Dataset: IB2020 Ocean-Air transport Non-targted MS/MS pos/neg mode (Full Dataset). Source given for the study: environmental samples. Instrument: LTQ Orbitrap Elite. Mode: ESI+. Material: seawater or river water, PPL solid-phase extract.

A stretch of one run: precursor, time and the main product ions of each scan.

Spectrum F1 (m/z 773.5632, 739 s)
572.3830; 18
573.3842; 17
773.5598; 1000

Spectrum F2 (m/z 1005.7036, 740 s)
50.0196; 5
85.8890; 5
129.1602; 5
143.9879; 5
155.1587; 6
164.0985; 6
275.0355; 5
286.8382; 5
290.7672; 5
291.0437; 6
331.2937; 5
335.3048; 5
340.6575; 5
412.8596; 5
439.0624; 5
697.2512; 5
753.2888; 5
784.9008; 7
833.6842; 5
1005.6993; 1000

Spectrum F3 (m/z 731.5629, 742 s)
371.1602; 12
385.1752; 12
659.4732; 7
731.5594; 1000

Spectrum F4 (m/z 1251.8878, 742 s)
83.9364; 213
95.8928; 180
118.8558; 215
127.9579; 221
152.0264; 209
294.7853; 206
397.1636; 218
479.8716; 274
541.6245; 231
632.0658; 214
871.8853; 208
898.6372; 227
951.5868; 453
952.6138; 1000
953.6033; 598

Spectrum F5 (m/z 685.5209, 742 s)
483.3218; 8
484.3297; 12
485.3349; 17
685.5129; 1000

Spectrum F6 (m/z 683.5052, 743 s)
483.3265; 12
683.5025; 1000

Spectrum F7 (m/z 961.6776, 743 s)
761.4869; 6
961.6729; 1000

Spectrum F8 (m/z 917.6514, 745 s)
917.6470; 1000
917.8008; 46
917.8743; 39

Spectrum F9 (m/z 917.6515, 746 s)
917.6474; 1000
917.8010; 36
917.8757; 33

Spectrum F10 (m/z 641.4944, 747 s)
640.4819; 388
640.7415; 14
641.4901; 1000
641.5827; 28
641.6229; 31

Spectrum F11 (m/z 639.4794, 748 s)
639.4769; 1000

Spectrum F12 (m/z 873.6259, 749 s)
673.4429; 7
873.6216; 1000

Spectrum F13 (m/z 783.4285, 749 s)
230.9912; 15
270.9842; 139
271.9873; 16
273.1784; 121
274.1826; 30
288.9956; 24
307.2227; 12
329.0255; 71
330.0301; 12
423.2112; 10
453.2783; 18
555.2172; 1000
556.2205; 518
557.2183; 92
783.4244; 302

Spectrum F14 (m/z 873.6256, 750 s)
873.6216; 1000
873.7681; 43
873.8317; 37

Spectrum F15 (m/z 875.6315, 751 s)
874.6250; 1000
874.7685; 31
874.8367; 34
875.6280; 620
875.8391; 20

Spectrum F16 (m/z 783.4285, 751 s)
76.0993; 123
139.9675; 132
158.1137; 134
206.8658; 142
222.0254; 150
229.0734; 129
249.7959; 134
270.9859; 137
273.1807; 249
286.2377; 131
345.3276; 131
391.4492; 127
431.0909; 143
494.2880; 141
501.1790; 138
535.2191; 129
555.2192; 1000
556.2194; 547
783.4205; 233

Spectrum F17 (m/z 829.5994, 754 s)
829.5960; 1000
829.7324; 28
829.7911; 31

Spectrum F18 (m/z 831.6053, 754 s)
829.5948; 595
831.6009; 1000

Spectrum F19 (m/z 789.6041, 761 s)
211.0945; 6
227.2002; 10
562.4473; 6
563.4598; 7
789.6086; 1000

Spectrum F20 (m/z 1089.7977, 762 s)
51.9179; 28
53.0451; 31
54.0834; 30
55.9100; 27
85.0291; 31
95.0148; 31
110.9721; 30
127.1032; 35
148.8241; 30
150.8697; 32
167.1291; 39
252.8465; 35
446.9423; 36
459.9179; 35
535.2179; 33
789.5316; 304
790.5257; 292
791.5274; 90
869.0983; 43
1089.7914; 1000

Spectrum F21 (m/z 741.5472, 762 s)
541.3669; 6
741.5442; 1000

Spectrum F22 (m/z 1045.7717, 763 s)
68.9260; 10
77.9719; 9
110.0262; 12
129.0961; 10
133.8556; 10
145.0074; 10
231.0126; 9
242.0171; 9
307.8706; 9
322.2770; 9
350.2214; 10
383.8062; 9
494.3271; 9
584.2039; 11
597.3550; 10
604.8962; 10
636.2230; 11
745.5034; 236
746.5047; 220
747.5070; 55
802.8458; 16
915.9329; 15
1045.7668; 1000

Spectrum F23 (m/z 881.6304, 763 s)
59.0619; 6
62.9116; 6
68.0463; 5
68.9240; 6
70.0307; 6
71.0568; 5
178.0631; 6
179.1357; 6
199.1324; 7
227.0573; 6
227.1997; 18
236.9124; 6
252.8690; 5
306.1904; 6
355.0083; 6
415.3947; 6
445.5339; 6
464.8561; 5
625.0233; 7
735.0916; 6
881.6258; 1000

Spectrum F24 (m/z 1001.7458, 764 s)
69.9912; 61
75.0047; 55
117.0534; 59
137.9688; 85
137.9796; 49
253.0675; 57
307.0428; 62
329.3205; 55
340.0541; 54
365.9737; 62
390.3641; 54
400.0721; 53
407.8486; 51
465.0207; 59
484.1746; 54
537.8772; 59
555.3636; 62
579.1788; 54
590.6335; 54
644.4166; 55
701.4757; 507
702.4799; 1000
703.4821; 451

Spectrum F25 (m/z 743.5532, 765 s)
253.9930; 5
543.3674; 8
743.5513; 1000

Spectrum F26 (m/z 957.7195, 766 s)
62.9934; 6
87.9733; 7
98.9634; 7
118.9675; 7
118.9765; 7
139.8830; 7
163.0059; 7
164.9822; 8
240.9543; 8
375.1962; 15
475.3352; 8
495.0158; 8
592.6429; 8
599.2640; 9
611.5552; 8
657.4505; 409
658.4538; 356
659.4569; 84
660.4529; 14
952.0994; 7
957.7137; 1000

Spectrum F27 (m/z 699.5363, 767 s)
497.3366; 5
498.3372; 6
669.4659; 6
699.5309; 1000

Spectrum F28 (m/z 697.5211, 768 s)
697.5170; 1000
697.6672; 31

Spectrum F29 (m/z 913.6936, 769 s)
56.0809; 9
60.0053; 9
69.0297; 7
79.0414; 9
86.9467; 8
124.0416; 11
125.8755; 12
151.1999; 9
185.0777; 8
186.1126; 10
217.0725; 8
261.7462; 10
331.1729; 10
341.6696; 8
516.7440; 10
547.3882; 8
613.4242; 484
614.4270; 348
615.4289; 84
616.4229; 13
819.2140; 9
823.2394; 8
861.8828; 10
913.6879; 1000

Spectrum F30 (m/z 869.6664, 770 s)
569.3982; 531
570.4015; 265
571.4045; 44
869.6597; 1000

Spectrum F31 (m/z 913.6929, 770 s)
108.1412; 13
131.0428; 14
227.1986; 14
272.2634; 13
276.2525; 15
374.7602; 14
613.4241; 224
614.4230; 65
619.7183; 22
636.9397; 15
801.2916; 14
913.6850; 1000

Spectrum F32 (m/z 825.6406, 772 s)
525.3727; 825
526.3760; 374
527.3789; 60
528.3811; 10
825.6339; 1000

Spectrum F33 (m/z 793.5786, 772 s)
227.2008; 8
497.3430; 6
793.5745; 1000

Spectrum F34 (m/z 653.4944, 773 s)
453.3168; 5
653.4922; 1000

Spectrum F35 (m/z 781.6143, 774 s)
198.7621; 10
481.3469; 998
482.3500; 138
485.3062; 16
580.3801; 15
781.6082; 1000

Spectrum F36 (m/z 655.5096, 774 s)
654.4950; 236
655.5002; 1000

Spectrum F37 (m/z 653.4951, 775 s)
653.4924; 1000

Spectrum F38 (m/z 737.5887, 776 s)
227.1970; 11
323.2513; 11
437.3212; 1000
438.3246; 161
441.2805; 16
737.5870; 550

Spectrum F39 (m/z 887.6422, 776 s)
59.0658; 10
63.9058; 10
77.9679; 10
83.0662; 11
84.0366; 12
105.9839; 11
107.0570; 11
146.8246; 10
180.0776; 12
241.0535; 11
241.9552; 11
350.2639; 11
672.9899; 11
687.4451; 16
688.4492; 23
807.3235; 13
813.7756; 12
825.0218; 13
885.6616; 13
887.6375; 1000

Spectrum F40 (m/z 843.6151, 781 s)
53.9359; 17
118.0849; 14
135.9304; 15
154.9106; 16
167.1708; 14
209.8352; 17
231.9004; 15
270.0542; 22
281.9423; 23
368.3166; 16
477.3766; 18
522.0685; 17
599.1605; 19
761.7896; 16
786.4211; 17
843.6102; 1000

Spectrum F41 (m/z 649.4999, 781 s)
133.0842; 6
227.1990; 46
228.2015; 24
241.2144; 106
242.2175; 72
649.4982; 1000

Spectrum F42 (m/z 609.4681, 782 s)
609.4664; 1000

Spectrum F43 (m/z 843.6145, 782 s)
63.9980; 7
80.9994; 8
88.9137; 10
107.0274; 8
137.1423; 8
151.9422; 9
208.1599; 8
356.0482; 9
394.2447; 9
467.0012; 9
471.0111; 8
496.4934; 9
632.9559; 9
643.4299; 23
725.7170; 9
739.5604; 9
843.6110; 1000

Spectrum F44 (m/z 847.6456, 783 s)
846.6152; 86
847.6420; 1000

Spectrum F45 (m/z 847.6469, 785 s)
227.2008; 10
309.2764; 9
847.6418; 1000

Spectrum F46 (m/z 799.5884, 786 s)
104.1062; 5
571.3776; 20
572.3837; 7
599.4083; 21
600.4124; 6
797.5692; 29
799.5849; 1000

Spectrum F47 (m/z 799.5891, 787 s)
571.3766; 17
572.3791; 6
599.4084; 14
600.4126; 6
797.5702; 8
799.5850; 1000

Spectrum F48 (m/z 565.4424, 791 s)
565.4399; 1000

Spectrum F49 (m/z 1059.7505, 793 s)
96.9931; 6
97.8746; 7
170.8079; 5
182.8825; 5
198.0633; 6
280.3216; 6
316.9408; 6
328.3821; 5
398.3808; 6
532.9061; 5
606.5646; 6
670.0834; 8
999.1513; 6
1018.6694; 6
1025.7286; 29
1026.7092; 12
1059.7448; 1000

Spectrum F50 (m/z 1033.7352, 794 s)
60.0560; 15
85.1040; 20
99.0585; 17
127.0239; 18
230.0934; 15
239.8399; 16
260.9884; 18
270.2964; 17
285.7700; 15
314.7423; 18
545.0023; 18
806.8896; 18
1033.7294; 1000

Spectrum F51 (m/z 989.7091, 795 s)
989.7042; 1000
989.8807; 39
989.9584; 39
